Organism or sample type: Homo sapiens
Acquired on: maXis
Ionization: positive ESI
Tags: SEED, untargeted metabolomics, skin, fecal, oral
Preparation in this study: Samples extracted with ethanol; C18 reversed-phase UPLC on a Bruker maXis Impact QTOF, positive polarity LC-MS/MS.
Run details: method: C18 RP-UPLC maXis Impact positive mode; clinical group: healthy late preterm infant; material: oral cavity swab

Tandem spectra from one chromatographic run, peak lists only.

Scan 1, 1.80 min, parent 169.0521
strong (>30%): 111.009
medium (5-30%): 141.057 126.034 69.000 84.961 98.038
weak (<5%): 112.015 127.039 81.035 124.019 169.053 102.973 153.023 111.047 142.059 83.052 116.968 78.011 98.977 115.974

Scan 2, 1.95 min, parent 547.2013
strong (>30%): 337.110
medium (5-30%): 338.113 233.083
weak (<5%): 339.111

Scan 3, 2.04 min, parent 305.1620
strong (>30%): 305.161
medium (5-30%): 137.062 138.065
weak (<5%): 105.036 131.004 212.990 151.041 199.034

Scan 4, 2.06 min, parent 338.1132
strong (>30%): 338.112 105.036 215.023
medium (5-30%): 197.016

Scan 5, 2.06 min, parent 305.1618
strong (>30%): 305.162
medium (5-30%): 137.062
weak (<5%): 138.066 122.039 181.069 123.046 197.013 105.036 215.026 151.045 208.994

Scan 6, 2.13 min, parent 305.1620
strong (>30%): 305.163
medium (5-30%): 137.063
weak (<5%): 105.036 122.039 181.068 215.024 197.016 207.058 138.068 212.987

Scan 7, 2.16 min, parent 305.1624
strong (>30%): 305.162
medium (5-30%): 137.062
weak (<5%): 138.065 105.037 151.041 203.061 213.093 267.057 179.010

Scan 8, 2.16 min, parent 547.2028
strong (>30%): 337.110
medium (5-30%): 338.114 233.083
weak (<5%): 339.115 234.086

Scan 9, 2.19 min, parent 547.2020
strong (>30%): 337.110
medium (5-30%): 338.115 233.082
weak (<5%): 303.095 339.115 234.087

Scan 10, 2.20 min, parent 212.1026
strong (>30%): 105.036 149.062
medium (5-30%): 193.138 106.039 95.052 165.142 150.066 77.042 194.140
weak (<5%): 82.055 81.047 84.962 135.085

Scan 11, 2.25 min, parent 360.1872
strong (>30%): 163.079 105.036
medium (5-30%): 164.083 181.053 106.039 185.085

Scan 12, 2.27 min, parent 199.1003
strong (>30%): 151.043
medium (5-30%): 108.023 152.045 95.051 91.057 105.036 107.088 135.083 149.063 107.053 97.068 179.076 141.059
weak (<5%): 163.080 117.074 132.959

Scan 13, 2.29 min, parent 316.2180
strong (>30%): 149.063 105.036 102.094
medium (5-30%): 123.119 150.066 316.217
weak (<5%): 115.041 81.072 106.040 128.110 103.098 84.082

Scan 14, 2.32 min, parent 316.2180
strong (>30%): 149.063 102.094 105.036
medium (5-30%): 123.119 150.066 316.217 115.042 128.110 81.072 84.083 103.097
weak (<5%): 106.039 124.123 95.088 184.174

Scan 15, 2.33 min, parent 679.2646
strong (>30%): 365.142 337.111
medium (5-30%): 366.147 338.115
weak (<5%): 367.149

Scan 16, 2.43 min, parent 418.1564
strong (>30%): 151.042 303.093
medium (5-30%): 123.048 139.041 116.073 304.098 233.085 165.059 285.077 181.051 152.044 209.081 105.035 147.046 215.033 193.054 207.071 173.068 153.058
weak (<5%): 398.171 135.047 201.047

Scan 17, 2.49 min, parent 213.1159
strong (>30%): 105.036 149.063
medium (5-30%): 95.051 106.041
weak (<5%): 77.040 167.075 99.046 151.129 193.135 150.063 109.066

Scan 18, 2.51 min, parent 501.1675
strong (>30%): 501.167
medium (5-30%): 185.085
weak (<5%): 153.059 317.093 403.100 186.087 154.064 268.075 237.031 259.069 261.118 169.049 351.067 404.100 337.115 313.063 203.028 251.124 223.061 277.083 170.062 298.046

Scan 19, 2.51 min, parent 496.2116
strong (>30%): 185.084
medium (5-30%): 153.058 186.088 197.086 209.084 154.065 227.096 251.128 167.075 194.060
weak (<5%): 115.042 170.061 125.063 268.077 133.053 281.108 97.031 267.129 251.099 263.097 313.066 87.047

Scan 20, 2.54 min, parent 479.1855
strong (>30%): 185.086 209.086 194.061 197.085 227.096 167.074 251.130
medium (5-30%): 251.095 195.068 178.065 153.058 263.098 182.062 281.107 210.089 170.060 181.090 221.086 115.041 169.054 235.103 184.078

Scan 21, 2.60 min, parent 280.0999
strong (>30%): 124.090 204.048 108.047 156.015 92.052
medium (5-30%): 213.118 186.037 125.092 122.074 205.051 110.063
weak (<5%): 109.050 157.018 125.076 95.063 93.057 214.122 123.081 158.011 120.058 280.099 206.046

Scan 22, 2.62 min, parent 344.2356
strong (>30%): 89.062 133.089 105.036 163.079
medium (5-30%): 177.116 164.083 327.208
weak (<5%): 106.039 87.046 239.155 153.059 134.093 90.065 221.145 283.181 95.051 107.073

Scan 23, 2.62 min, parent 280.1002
strong (>30%): 124.090 204.049 108.047 156.015 92.052
medium (5-30%): 213.119 186.038 125.093 122.074 205.051 110.063
weak (<5%): 109.050 95.063 125.075 93.057 157.019 123.082 214.121 206.045 280.101 120.059 158.012

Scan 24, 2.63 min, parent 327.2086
strong (>30%): 89.063 133.090
medium (5-30%): 325.170 177.112 149.063 149.100 87.047 105.035 239.151 179.073 197.019

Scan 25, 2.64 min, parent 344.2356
strong (>30%): 105.036 163.079 89.063
medium (5-30%): 133.089 106.039 164.082 177.115
weak (<5%): 261.073 90.064 217.081 211.150 153.058 123.086 193.140 133.065

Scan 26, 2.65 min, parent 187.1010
strong (>30%): 95.088 123.083 81.073
medium (5-30%): 79.057 105.073 67.056 105.046 95.054 93.072 125.066 109.070 124.087
weak (<5%): 77.041 136.954 80.061

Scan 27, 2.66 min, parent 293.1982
strong (>30%): 202.112 102.094 145.053 123.120
medium (5-30%): 203.115 81.072 84.084 193.142 99.047 215.028 146.058 124.122 128.110
weak (<5%): 95.089 228.129 103.095 101.025 162.080 197.017 105.038 284.194 85.068

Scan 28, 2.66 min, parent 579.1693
strong (>30%): 301.080
medium (5-30%): 302.082 337.112 303.079 267.128
weak (<5%): 267.160 299.154 365.145 226.032 338.113 366.145

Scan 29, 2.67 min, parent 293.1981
strong (>30%): 202.112 102.094 145.052 123.120
medium (5-30%): 81.072 197.016 128.110 215.030 84.084 105.038 193.144 203.117 99.046 103.097 228.129 101.023 85.065
weak (<5%): 95.088 291.132 124.122 139.042 275.148

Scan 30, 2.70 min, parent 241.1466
strong (>30%): 126.057 105.037
medium (5-30%): 241.146 127.059 163.078 111.036 95.049 119.087 145.049 217.080 106.039 233.073 202.115 149.099
weak (<5%): 239.174 125.101 171.037 121.102 99.045 107.053 107.089 123.058

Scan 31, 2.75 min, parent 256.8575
strong (>30%): 102.094 123.120 202.112 145.053
medium (5-30%): 81.073 84.084 128.110 101.026 103.097 146.056 95.088
weak (<5%): 99.046 105.035 124.123 203.116 184.175 79.057 105.073 228.134

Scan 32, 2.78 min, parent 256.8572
strong (>30%): 102.095 202.114 123.120
medium (5-30%): 145.054 81.072 84.083 105.037 128.112 215.027 163.079 95.088 101.026 124.123 103.096 82.079 184.174
weak (<5%): 111.082 99.046 179.007 137.063 127.082 215.068

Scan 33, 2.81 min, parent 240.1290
strong (>30%): 126.058 240.129
medium (5-30%): 105.037 111.035 95.052 163.078
weak (<5%): 102.094 127.061 149.101 99.047 109.070 124.080 233.079 105.072 77.044 95.088 123.122 135.085 215.062 81.075 207.152 178.995

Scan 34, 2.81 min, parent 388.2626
strong (>30%): 133.089 89.062 177.116
medium (5-30%): 371.235 134.093
weak (<5%): 178.119 327.208 221.148 372.240 149.063 283.185 174.114 131.071 227.181 90.064

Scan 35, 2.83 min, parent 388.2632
strong (>30%): 89.063 133.089
medium (5-30%): 177.116 371.237
weak (<5%): 134.093 327.210 90.066 87.047 221.142 372.241 107.075 195.128

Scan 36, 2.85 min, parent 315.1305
strong (>30%): 149.064 105.037
medium (5-30%): 150.067
weak (<5%): 106.040

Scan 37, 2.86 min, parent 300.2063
strong (>30%): 202.112 143.098 216.128 145.053 159.069 245.157 123.119 99.047
medium (5-30%): 102.094 115.042 84.083 227.145 85.068 81.072 203.115 126.058 217.132 250.162 156.107 162.080 242.146 115.070

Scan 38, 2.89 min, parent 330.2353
strong (>30%): 149.064
medium (5-30%): 105.036 116.110 123.120 150.066
weak (<5%): 142.128 330.236

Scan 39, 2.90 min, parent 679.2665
strong (>30%): 365.145 337.113
medium (5-30%): 366.149 338.116
weak (<5%): 367.145 365.080 391.098

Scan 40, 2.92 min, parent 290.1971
strong (>30%): 202.112 145.054 102.094 123.120
medium (5-30%): 84.084 81.072 105.037 215.032 154.125 203.117 228.128 197.018 99.047 95.090 124.127 149.063 146.058
weak (<5%): 93.072 184.102 247.093 123.084 189.097

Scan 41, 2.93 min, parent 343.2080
strong (>30%): 163.080 105.036
medium (5-30%): 202.113 145.053 106.039 164.084 181.056 341.201
weak (<5%): 123.121 215.028 143.096 81.072 323.200 203.063 146.060 165.091 95.052 149.065

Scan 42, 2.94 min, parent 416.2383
strong (>30%): 216.128 159.070
medium (5-30%): 123.120 416.238 217.132 202.111 102.095 115.042 242.144
weak (<5%): 176.097 99.047 81.072 145.053 84.083 124.124 160.073

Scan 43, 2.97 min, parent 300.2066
strong (>30%): 102.094 202.113 123.120 216.129 159.070 145.054
medium (5-30%): 81.073 99.047 115.042 84.083 193.144 128.111 203.116 231.060 95.088 217.131 249.071 103.098 228.129 124.124
weak (<5%): 184.174 79.057

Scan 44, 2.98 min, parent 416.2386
strong (>30%): 202.112
medium (5-30%): 145.054 216.128 123.120 89.062 416.238 133.089 159.070 203.116 102.095 115.041 228.128
weak (<5%): 162.081 81.072 177.116 217.133 99.046 84.083

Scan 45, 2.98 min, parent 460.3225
strong (>30%): 305.098 458.196 247.091 249.070 231.060 133.089 287.087 440.187
medium (5-30%): 229.082 89.063 442.199 415.263 213.050 396.160 306.102 441.184 283.159 177.117 376.226 412.189 443.201 414.171

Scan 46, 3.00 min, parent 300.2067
strong (>30%): 202.113 102.094 145.053 123.120 231.061
medium (5-30%): 216.129 249.071 159.069 81.073 193.144 84.084 115.043 213.050 128.111 99.047 203.113 105.038
weak (<5%): 228.128 103.099 124.122 195.038 121.104

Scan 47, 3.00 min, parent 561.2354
strong (>30%): 387.142 249.071 231.060
medium (5-30%): 388.146 213.049 250.075
weak (<5%): 405.154 389.150 337.114 232.063 267.080

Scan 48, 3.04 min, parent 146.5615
strong (>30%): 105.038 95.052
medium (5-30%): 77.041
weak (<5%): 143.006 79.057

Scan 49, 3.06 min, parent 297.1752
strong (>30%): 202.112 297.175 145.054 123.121 216.128 193.140
medium (5-30%): 215.038 143.098 295.157 102.093 159.070 81.073 197.019 233.054 245.157 99.048 84.084 211.153 105.037 151.025 227.145 163.035

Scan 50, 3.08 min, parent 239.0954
strong (>30%): 221.170 105.037 125.111
medium (5-30%): 110.086 222.174 193.174 217.082 163.079 95.053 199.069 239.097 151.048 235.093 233.077 149.101 165.095 109.078 133.104 137.101 81.072 123.095 169.058

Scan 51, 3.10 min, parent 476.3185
strong (>30%): 133.090 89.062 177.117
medium (5-30%): 459.291 134.092 221.145 87.047
weak (<5%): 90.066 267.164 216.129 107.073 415.263 175.101 131.073 233.082 460.294 283.181 265.167 371.240

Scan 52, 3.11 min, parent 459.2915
strong (>30%): 89.063 133.090
medium (5-30%): 177.118 87.046 246.140 253.146 134.094 251.134
weak (<5%): 233.083 181.057 107.072 90.067 231.063 149.064 137.067 105.036 283.034 179.006 215.030 221.147 459.288

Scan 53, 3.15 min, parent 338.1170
strong (>30%): 338.119 323.204 277.199 105.036 181.052 305.194 177.144 233.080
medium (5-30%): 336.186 159.077 197.013 171.072

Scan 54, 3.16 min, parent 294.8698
strong (>30%): 202.113 145.054 102.094 123.120 216.129 159.072
medium (5-30%): 84.083 81.073 99.046 115.043 215.029 124.123 79.057 95.088 143.098 128.111 151.044 228.132 245.156 162.081 203.116 193.144

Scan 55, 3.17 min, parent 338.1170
strong (>30%): 338.115 105.036 95.090 232.077 181.056 153.096 323.204 285.070 187.087 179.005 277.197 166.125

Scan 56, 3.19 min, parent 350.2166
strong (>30%): 143.098 202.113 216.130 145.054 159.070 123.121
medium (5-30%): 245.156 156.107 81.073 84.084 324.225 102.093 99.047 203.115 228.130 115.043 217.134 250.161 227.144
weak (<5%): 144.072 140.148 115.070

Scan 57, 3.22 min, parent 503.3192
strong (>30%): 89.063 133.089
medium (5-30%): 177.118 265.147 261.115 87.047 181.054 90.067 291.130 267.162
weak (<5%): 107.075 134.093 233.087 247.100 175.102 266.158 131.075 251.130 277.078 501.213 163.082 299.125

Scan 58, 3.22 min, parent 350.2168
strong (>30%): 202.113 145.053
medium (5-30%): 216.130 123.120 143.099 159.071 207.071 102.094 105.037 324.226 203.116 84.084 81.073 151.043 243.153 124.124 99.048 162.081 228.129 348.208 217.132
weak (<5%): 101.025

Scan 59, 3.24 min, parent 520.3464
strong (>30%): 133.090 89.063 177.118
medium (5-30%): 503.318 337.114 307.160 103.042 517.239 221.143 293.145 261.117 279.128 281.143 267.163 291.136 283.161 87.048 123.046 279.166 251.130 134.092 181.054

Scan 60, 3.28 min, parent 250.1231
strong (>30%): 159.085 129.073 141.075 144.061 204.084 203.076 170.078 157.071 142.081 131.090 128.066 187.081 171.085 145.067
medium (5-30%): 115.058 173.066 189.061 158.076 175.081 161.065 205.091 160.088

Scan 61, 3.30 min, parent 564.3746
strong (>30%): 133.090 89.063 177.117
medium (5-30%): 547.348 221.145 134.093 337.116 175.102
weak (<5%): 564.377 548.349 131.074 178.122 87.047 265.172 503.320 181.055 249.117 323.159 365.146 307.161

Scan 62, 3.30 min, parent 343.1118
strong (>30%): 181.055 105.037 163.080
medium (5-30%): 130.126 140.052 182.060 153.060 171.071 106.041 164.084
weak (<5%): 341.203 97.032 155.076 95.051 123.123 249.126 125.065 123.046 110.040 156.144 267.166

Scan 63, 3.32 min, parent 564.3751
strong (>30%): 133.090 89.063 177.117
medium (5-30%): 337.116 547.349 307.160 87.047 319.115 249.119 221.144 267.166 564.374 90.067 301.108 263.087 131.074
weak (<5%): 181.055 321.135 338.116 365.148 134.093 175.101
